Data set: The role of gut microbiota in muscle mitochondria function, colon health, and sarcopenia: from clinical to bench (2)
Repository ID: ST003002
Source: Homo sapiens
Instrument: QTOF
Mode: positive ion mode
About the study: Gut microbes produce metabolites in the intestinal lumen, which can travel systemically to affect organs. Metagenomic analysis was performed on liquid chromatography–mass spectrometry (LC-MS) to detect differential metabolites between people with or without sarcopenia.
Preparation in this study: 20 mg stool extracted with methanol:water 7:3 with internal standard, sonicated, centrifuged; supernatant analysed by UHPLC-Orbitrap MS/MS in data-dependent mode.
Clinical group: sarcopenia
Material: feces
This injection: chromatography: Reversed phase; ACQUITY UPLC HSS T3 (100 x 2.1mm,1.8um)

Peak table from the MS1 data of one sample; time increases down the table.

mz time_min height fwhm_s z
592.319 5.97 2.7e2 8 -
262.981 5.98 4.2e2 36 -
311.221 5.98 2.9e2 6 -
353.147 5.99 6.6e2 3 -
249.184 5.99 5.6e2 3 -
662.367 5.99 4.1e2 2 -
338.967 5.99 3.8e2 22 -
325.199 5.99 7.7e2 4 -
349.175 5.99 4.9e2 3 -
299.139 5.99 4.8e2 3 -
473.250 6.01 4.3e2 3 -
130.159 6.01 3.9e2 9 -
247.169 6.01 2.9e2 5 -
361.175 6.02 9.7e2 3 -
248.237 6.02 6.2e2 4 -
187.064 6.03 2.7e2 3 -
298.274 6.04 7.5e2 6 -
251.163 6.04 2.9e2 3 -
397.227 6.04 5.8e2 3 -
333.203 6.04 4.1e2 11 -
328.247 6.04 3.6e2 14 -
279.231 6.04 2.5e2 5 -
355.245 6.05 7.0e2 5 -
275.175 6.06 1.0e3 3 -
241.180 6.06 4.5e2 22 -
662.367 6.06 4.4e2 2 -
297.157 6.06 3.9e2 2 -
297.241 6.06 3.5e2 3 -
293.172 6.06 3.2e2 6 -
592.319 6.07 3.6e2 8 -
387.274 6.08 1.1e3 5 1
483.235 6.08 6.7e2 2 -
351.214 6.08 3.8e2 25 -
263.162 6.09 4.5e2 22 -
295.227 6.10 9.8e2 22 -
475.266 6.10 5.9e2 2 -
1001.484 6.11 1.1e3 3 1
247.172 6.11 8.6e2 3 -
977.555 6.11 8.3e2 2 1
449.252 6.11 7.7e2 3 -
245.153 6.11 6.5e2 3 -
505.217 6.11 6.2e2 2 -
269.154 6.11 6.0e2 2 -
557.214 6.12 1.5e3 3 -
1059.488 6.12 6.2e2 2 -
246.136 6.12 3.8e2 2 -
385.342 6.13 1.5e3 6 1
459.237 6.13 7.8e2 3 -
441.227 6.13 6.1e2 2 -
542.288 6.13 5.3e2 3 -
293.211 6.14 3.7e2 21 -
338.967 6.16 3.1e2 7 -
355.245 6.18 6.7e2 4 -
246.136 6.18 4.2e2 3 -
345.181 6.18 3.7e2 4 -
418.212 6.19 1.3e3 3 -
604.321 6.19 9.0e2 2 -
619.311 6.19 4.5e2 2 -
317.150 6.19 4.2e2 10 -
623.282 6.19 7.9e2 2 -
527.271 6.20 6.5e2 2 -
339.110 6.20 4.4e2 2 -
257.165 6.20 4.2e2 7 -
260.152 6.21 3.3e2 2 -
89.060 6.22 7.4e2 13 -
539.224 6.22 4.6e2 3 -
287.135 6.22 3.1e2 4 -
222.170 6.23 5.5e2 5 -
145.123 6.23 4.2e2 4 -
243.099 6.24 1.3e3 6 -
303.111 6.24 1.3e3 5 -
632.331 6.24 4.6e2 2 -
300.159 6.26 1.3e3 3 -
322.141 6.26 9.1e2 3 -
250.112 6.27 9.4e2 3 -
349.176 6.27 6.3e2 2 -
318.228 6.27 5.6e2 3 -
574.420 6.30 4.7e2 2 -
425.033 6.31 5.7e2 2 -
403.051 6.32 1.4e3 3 -
130.159 6.32 3.9e2 29 -
405.048 6.32 3.8e2 3 -
304.191 6.34 7.6e2 2 -
277.183 6.35 1.0e3 3 -
230.248 6.36 1.1e3 4 -
259.173 6.36 6.1e2 3 -
299.165 6.36 5.9e2 3 -
347.183 6.36 2.5e2 8 -
283.190 6.37 3.5e2 15 -
209.154 6.40 3.1e2 6 -
406.352 6.43 1.5e3 3 -
367.208 6.43 2.8e2 5 -
360.237 6.43 3.5e2 12 -
181.122 6.43 3.3e2 2 -
594.336 6.43 3.0e2 4 -
325.199 6.44 2.4e2 2 -
290.269 6.46 5.4e2 3 -
442.210 6.48 1.1e3 4 -
295.144 6.48 8.7e2 4 -
303.170 6.48 8.6e2 4 -
